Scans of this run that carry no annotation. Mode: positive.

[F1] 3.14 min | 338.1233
strong (>30%): 338.1266 105.0387 249.1233 137.0674
medium (5-30%): 163.0818 174.9752 181.0578 291.0518 167.0787 166.0820

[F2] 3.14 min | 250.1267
strong (>30%): 159.0879 141.0764 129.0753 157.0711 144.0633 204.0861 170.0795 203.0797 128.0688 187.0840

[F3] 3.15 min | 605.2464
strong (>30%): 365.1518 605.2429 337.1201
medium (5-30%): 291.1337 366.1551 293.1487 267.1718 265.1521 151.0443 249.1245

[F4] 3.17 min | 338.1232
strong (>30%): 338.1231 105.0380 232.0794 215.0322
medium (5-30%): 217.0607 233.0841 197.0214 91.0585 215.0753 285.0771

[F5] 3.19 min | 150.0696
strong (>30%): 105.0392
medium (5-30%): 95.0537 77.0424 106.0429

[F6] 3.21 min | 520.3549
strong (>30%): 133.0920 89.0639 177.1200
medium (5-30%): 503.3287 134.0952 221.1489 337.1185 517.2487 178.1232 504.3295

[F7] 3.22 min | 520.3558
strong (>30%): 133.0922 89.0641 177.1200
medium (5-30%): 503.3256 337.1193 134.0952 221.1474 517.2484 504.3321 267.1681

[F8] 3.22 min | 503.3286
strong (>30%): 133.0926 89.0639 177.1212
medium (5-30%): 265.1521 267.1669 261.1230 134.0943 247.1042 399.1320 87.0495

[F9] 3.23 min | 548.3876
strong (>30%): 337.1195
medium (5-30%): 338.1213 233.0896 307.1682

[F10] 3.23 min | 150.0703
strong (>30%): 105.0393
medium (5-30%): 95.0539 77.0428 106.0431

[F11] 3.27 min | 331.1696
strong (>30%): 149.0670 137.0664
medium (5-30%): 105.0387 151.0820 253.0980 227.1171 253.1346 195.0891 285.1252 150.0705

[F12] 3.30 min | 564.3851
strong (>30%): 133.0923 89.0643 177.1209
medium (5-30%): 547.3569 337.1192 221.1497 134.0962 87.0486 548.3616 131.0765

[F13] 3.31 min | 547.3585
strong (>30%): 337.1201 133.0928 89.0646
medium (5-30%): 177.1201 338.1235 233.0893 307.1654 87.0493 181.0603 319.1246

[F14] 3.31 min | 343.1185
strong (>30%): 105.0383 163.0830 181.0581
medium (5-30%): 164.0869 140.0536 106.0413 341.2086 182.0613 225.1201 153.0622

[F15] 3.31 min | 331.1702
strong (>30%): 149.0670 105.0387
medium (5-30%): 150.0702

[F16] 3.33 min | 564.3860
strong (>30%): 337.1205 267.1704 133.0925 301.1446 89.0642 319.1137 249.1241 177.1199 321.1456
medium (5-30%): 319.1576

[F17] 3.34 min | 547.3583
strong (>30%): 267.1691 337.1225 307.1636 319.1202
medium (5-30%): 305.1520 301.1459 301.1119 338.1252 268.1723 233.0886

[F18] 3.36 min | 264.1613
strong (>30%): 151.1189 123.0866 249.1580 109.1067 209.1632 133.1078
medium (5-30%): 149.1398 105.0384 191.1524 135.0876

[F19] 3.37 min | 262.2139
strong (>30%): 151.1186 209.1635 123.0868 105.0390 109.1061 197.0217 215.0326 133.1083
medium (5-30%): 149.1389 191.1537

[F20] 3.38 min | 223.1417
strong (>30%): 223.1416 105.0394 215.0346 162.0395
medium (5-30%): 151.0769 107.0920 91.0599 197.0213 119.0911 190.0346

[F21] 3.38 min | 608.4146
strong (>30%): 133.0924 267.1701 89.0647 177.1208
medium (5-30%): 591.3879 365.1549 268.1733 608.4131 221.1498 134.0961

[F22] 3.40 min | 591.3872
strong (>30%): 133.0926 89.0646
medium (5-30%): 177.1215 267.1690 275.1048 301.1489 346.1353 351.1951 337.1223 134.0965

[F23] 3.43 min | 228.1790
strong (>30%): 151.1194 123.0866 109.1063 97.0696 107.0915 133.1079 105.0751 93.0746 95.0903 105.0394

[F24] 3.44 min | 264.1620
strong (>30%): 125.1028 97.1067 107.0909 215.0335 123.0863 83.0908 249.1614 227.1404 105.0396 189.1220

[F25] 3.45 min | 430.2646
strong (>30%): 216.1330
medium (5-30%): 123.1231 159.0729 115.0451 319.1230 301.1488 217.1375 301.1105 430.2636 283.1390

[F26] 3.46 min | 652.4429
strong (>30%): 337.1214 133.0925
medium (5-30%): 89.0644 177.1210 338.1248 635.4155 652.4421
weak (<5%): 221.1488

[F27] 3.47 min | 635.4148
strong (>30%): 133.0924 321.1474 89.0644 337.1208 177.1224 291.1352
medium (5-30%): 323.1623 87.0487 365.1530 325.2136

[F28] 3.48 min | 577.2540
strong (>30%): 577.2544 337.1211 267.1686
medium (5-30%): 365.1528 265.1536 261.1234 263.1367 307.1656 366.1553 338.1279

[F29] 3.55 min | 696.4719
strong (>30%): 133.0923 89.0646 177.1213
medium (5-30%): 511.2472 696.4697 679.4404 549.1810 381.2099 263.0970 353.2120

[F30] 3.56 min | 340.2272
strong (>30%): 105.0388 163.0831
medium (5-30%): 267.1680 181.0584 162.0746 338.1258 164.0845
weak (<5%): 89.0645 149.0682 106.0406

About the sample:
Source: Homo sapiens
MS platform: maXis
Study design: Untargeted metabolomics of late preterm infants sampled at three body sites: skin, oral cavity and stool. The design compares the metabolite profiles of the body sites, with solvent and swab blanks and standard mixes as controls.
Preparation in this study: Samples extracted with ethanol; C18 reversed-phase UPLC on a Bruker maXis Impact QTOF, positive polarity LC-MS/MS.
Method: C18 RP-UPLC maXis Impact positive mode
Clinical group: healthy late preterm infant
Material: oral cavity swab
